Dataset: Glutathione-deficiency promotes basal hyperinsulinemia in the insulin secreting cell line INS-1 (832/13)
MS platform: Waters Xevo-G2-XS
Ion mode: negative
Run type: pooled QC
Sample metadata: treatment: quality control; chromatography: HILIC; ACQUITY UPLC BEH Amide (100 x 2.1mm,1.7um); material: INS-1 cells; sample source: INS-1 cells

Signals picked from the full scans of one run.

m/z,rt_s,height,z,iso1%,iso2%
251.068,266,7.4e3,-,-,-
141.016,267,8.1e3,-,-,-
251.071,267,7.9e3,-,-,-
230.047,267,6.4e3,-,-,-
317.093,267,7.5e4,1,11,-
299.137,267,7.4e3,1,16,-
232.004,268,4.9e4,1,8,12
216.031,268,5.8e3,-,-,-
202.026,269,5.3e3,-,-,-
302.039,269,1.3e4,-,-,-
181.994,269,1.1e4,1,9,11
139.982,269,9.0e3,-,-,-
139.984,270,8.6e3,-,-,-
187.008,270,5.3e3,-,-,-
201.025,270,2.5e4,-,-,-
248.993,271,1.2e4,-,-,-
302.035,271,1.1e4,-,-,-
212.223,272,1.5e4,-,-,-
190.037,272,7.6e3,1,13,7
214.071,272,1.5e4,-,-,-
217.001,272,1.1e4,-,-,-
255.232,273,6.0e3,1,21,-
248.973,273,8.0e3,-,-,-
179.055,274,5.9e3,-,-,-
307.084,274,3.2e4,1,13,-
383.063,274,1.9e4,1,15,-
277.073,274,1.4e4,-,-,-
328.044,274,8.7e3,-,-,-
349.094,274,8.0e3,-,-,-
306.087,274,7.9e3,-,-,-
181.072,274,6.5e3,-,-,-
215.033,275,3.6e4,1,7,-
251.097,275,1.1e4,-,-,-
399.062,275,7.0e3,-,-,-
367.456,275,6.1e3,-,-,-
489.095,275,7.5e3,-,-,-
558.178,275,6.8e3,1,34,13
271.003,276,9.2e4,1,5,7
326.122,276,1.7e4,1,19,-
460.142,276,9.1e3,1,23,-
531.176,276,8.3e3,1,29,-
487.142,276,6.0e3,1,27,-
164.071,277,3.1e4,1,10,-
326.125,277,2.1e4,1,16,-
396.005,277,1.7e4,1,22,28
236.092,277,1.3e4,-,-,-
514.173,277,1.3e4,1,27,13
309.111,277,1.1e4,1,13,-
249.022,277,2.6e4,-,-,-
286.058,277,1.6e4,-,-,-
596.945,277,6.0e3,-,-,-
574.960,277,5.9e3,1,15,37
237.093,277,5.5e3,-,-,-
124.263,277,4.9e4,-,-,-
211.128,277,5.8e3,-,-,-
166.016,277,5.2e3,-,-,-
125.008,278,7.0e4,-,-,-
124.745,278,2.0e4,-,-,-
775.890,278,1.4e4,1,14,50
106.979,278,9.7e3,-,-,-
938.862,278,6.4e3,1,22,68
612.920,278,2.7e4,-,-,-
251.107,278,1.5e4,-,-,-
489.093,278,1.5e4,-,-,-
614.917,278,1.1e4,1,13,-
449.948,278,7.7e3,-,-,-
307.084,278,4.3e4,-,-,-
287.979,278,4.3e4,-,-,-
287.285,278,1.2e4,-,-,-
306.088,278,9.1e3,-,-,-
401.070,278,8.6e3,-,-,-
328.108,278,7.8e3,-,-,-
547.925,278,7.4e3,-,-,-
134.046,279,5.2e4,-,-,-
323.043,279,4.6e4,-,-,-
311.015,279,2.0e4,-,-,-
349.094,279,1.2e4,-,-,-
482.931,279,7.2e3,-,-,-
217.004,279,6.5e3,-,-,-
385.069,279,6.3e3,-,-,-
221.985,279,2.8e4,-,-,-
296.136,279,2.7e4,1,12,-
417.938,279,1.2e4,-,-,-
207.968,279,9.3e3,-,-,-
113.023,279,8.6e3,-,-,-
539.987,279,7.5e3,1,24,-
403.922,279,5.6e3,-,-,-
303.079,279,2.8e4,1,10,11
221.982,279,2.2e4,-,-,-
572.972,279,6.8e3,1,19,39
460.980,279,6.7e3,-,-,-
515.914,279,6.5e3,-,-,-
156.991,280,8.4e4,1,4,7
352.942,280,2.4e4,1,9,24
532.054,280,1.9e4,1,21,24
589.113,280,1.9e4,1,32,27
254.967,280,1.4e4,-,-,-
142.973,280,1.2e4,-,-,-
474.998,280,1.2e4,1,18,30
338.928,280,1.1e4,-,-,-
450.922,280,1.0e4,-,-,-
518.039,280,1.0e4,-,-,-
687.091,280,8.1e3,1,45,-
630.034,280,7.1e3,1,28,34
202.030,280,7.0e3,-,-,-
616.015,280,5.4e3,1,31,-
255.133,280,8.2e4,1,10,-
200.033,280,8.0e4,-,-,-
271.407,280,5.1e4,-,-,-
510.102,280,5.1e4,1,16,22
679.154,280,4.6e4,1,20,29
736.211,280,3.5e4,-,-,-
426.140,280,3.2e4,1,15,14
467.060,280,3.2e4,1,14,20
410.002,280,2.5e4,1,10,21
453.044,280,2.3e4,1,16,23
665.137,280,2.3e4,1,22,-
622.094,280,2.2e4,1,21,-
352.946,280,2.2e4,1,10,26
608.079,280,1.8e4,-,-,-
834.189,280,1.4e4,-,-,-
565.037,280,1.3e4,-,-,-
507.979,280,1.3e4,-,-,-
395.985,280,1.3e4,-,-,-
369.083,280,1.1e4,1,15,15
312.025,280,1.1e4,-,-,-
551.021,280,1.1e4,1,19,-
777.131,280,1.0e4,-,-,-
738.209,280,1.0e4,-,-,-
763.116,280,8.7e3,-,-,-
565.202,280,8.4e3,-,-,-
493.962,280,7.9e3,1,19,32
508.145,280,7.0e3,-,-,-
744.150,280,6.9e3,1,48,40
610.077,280,6.2e3,-,-,-
594.063,280,6.0e3,1,24,-
586.190,280,5.8e3,-,-,-
836.190,280,5.6e3,-,-,-
184.057,280,5.3e3,-,-,-
276.123,280,3.7e4,-,-,-
116.319,280,2.1e4,-,-,-
121.088,280,1.4e4,-,-,-
198.074,280,1.2e4,-,-,-
275.120,280,8.3e3,-,-,-
285.120,280,7.6e3,-,-,-
626.068,280,6.2e3,-,-,-
471.033,280,1.8e4,1,17,21
280.043,280,1.8e4,-,-,-
588.114,280,1.4e4,-,-,-
373.055,280,1.3e4,1,17,16
413.975,280,1.3e4,1,13,21
528.091,280,1.2e4,-,-,-
531.052,280,7.7e3,-,-,-
569.013,280,7.2e3,-,-,-
457.016,280,6.8e3,1,25,-
574.098,280,6.4e3,-,-,-
511.949,280,5.9e3,1,22,32
743.144,280,5.8e3,-,-,-
686.094,280,5.6e3,-,-,-
399.959,280,5.5e3,-,-,-
645.173,280,5.5e3,-,-,-
315.999,281,1.9e4,1,11,15
490.136,281,1.7e4,1,18,-
433.077,281,1.5e4,1,28,-
376.129,281,1.2e4,-,-,-
419.061,281,6.7e3,-,-,-
376.019,281,5.2e3,-,-,-
264.027,281,7.1e4,1,9,8
319.127,281,1.1e4,-,-,-
161.044,281,7.1e3,-,-,-
163.039,281,5.1e4,-,-,-
293.033,281,3.7e4,1,14,-
421.076,281,1.3e4,1,18,11
305.033,281,1.2e4,-,-,-
656.080,281,6.6e3,1,28,28
289.075,281,6.3e3,-,-,-
323.042,282,5.4e4,1,15,5
365.054,282,4.9e4,-,-,-
180.311,282,4.8e4,-,-,-
119.049,282,2.1e4,-,-,-
189.095,282,1.1e4,-,-,-
93.033,282,7.1e3,-,-,-
262.071,282,6.5e3,-,-,-
443.122,282,6.5e3,1,27,-
343.037,282,9.3e4,1,11,11
399.297,282,3.4e4,1,5,-
408.125,282,8.1e3,-,-,-
399.461,282,7.3e3,-,-,-
254.000,282,5.2e3,-,-,-
440.126,282,3.6e4,1,18,14
217.001,282,5.4e3,-,-,-
188.093,282,5.3e3,-,-,-
179.055,283,7.8e4,-,-,-
203.082,283,5.8e3,-,-,-
303.109,283,2.2e4,-,-,-
255.232,283,5.9e3,-,-,-
196.060,284,2.1e4,1,11,-
120.047,284,1.6e4,-,-,-
349.095,285,2.9e4,-,-,-
348.098,285,6.3e3,-,-,-
